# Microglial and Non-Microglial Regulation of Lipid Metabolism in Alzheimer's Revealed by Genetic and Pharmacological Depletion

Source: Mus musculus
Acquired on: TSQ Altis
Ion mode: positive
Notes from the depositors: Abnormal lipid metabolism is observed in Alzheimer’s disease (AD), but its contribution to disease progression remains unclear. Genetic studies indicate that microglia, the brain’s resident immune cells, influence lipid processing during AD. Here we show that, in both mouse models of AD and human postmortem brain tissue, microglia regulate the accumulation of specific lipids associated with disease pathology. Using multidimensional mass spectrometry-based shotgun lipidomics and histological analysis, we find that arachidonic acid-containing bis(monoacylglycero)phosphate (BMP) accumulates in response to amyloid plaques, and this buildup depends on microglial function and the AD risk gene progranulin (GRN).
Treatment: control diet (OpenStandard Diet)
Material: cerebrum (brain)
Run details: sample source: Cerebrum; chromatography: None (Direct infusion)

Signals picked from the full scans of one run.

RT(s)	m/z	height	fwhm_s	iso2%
7	307.1	3.3e5	6	-
7	181.0	2.8e5	5	-
7	311.2	1.9e5	6	-
7	386.7	1.9e5	4	-
7	383.2	1.2e5	5	-
7	532.2	1.2e5	7	-
7	180.0	1.2e5	5	-
7	248.0	1.0e5	5	-
7	341.1	8.8e4	4	-
7	340.2	8.2e4	5	-
7	484.2	7.1e4	3	-
7	244.0	6.7e4	4	-
7	498.4	6.4e4	5	-
7	453.3	6.3e4	5	-
7	401.4	4.9e4	7	-
7	487.1	4.8e4	5	-
7	577.6	4.0e4	6	-
8	245.0	1.0e6	4	-
8	157.0	6.8e5	5	-
8	239.0	4.2e5	4	-
8	434.2	2.6e5	4	15
8	588.3	1.2e5	5	-
8	312.1	1.1e5	4	-
8	589.3	1.1e5	4	-
8	433.3	9.8e4	5	-
8	443.3	9.1e4	5	-
8	415.7	7.0e4	7	-
8	488.1	6.4e4	6	-
8	592.2	6.2e4	6	-
8	280.0	5.7e4	5	-
8	526.1	4.7e4	5	-
8	566.2	4.4e4	9	-
8	440.0	3.5e4	5	-
8	278.3	1.1e4	5	-
8	558.5	1.0e4	9	-
9	325.1	2.5e5	4	-
9	480.2	2.4e5	4	-
9	479.3	2.0e5	6	-
9	481.2	1.7e5	4	-
9	281.1	1.4e5	5	-
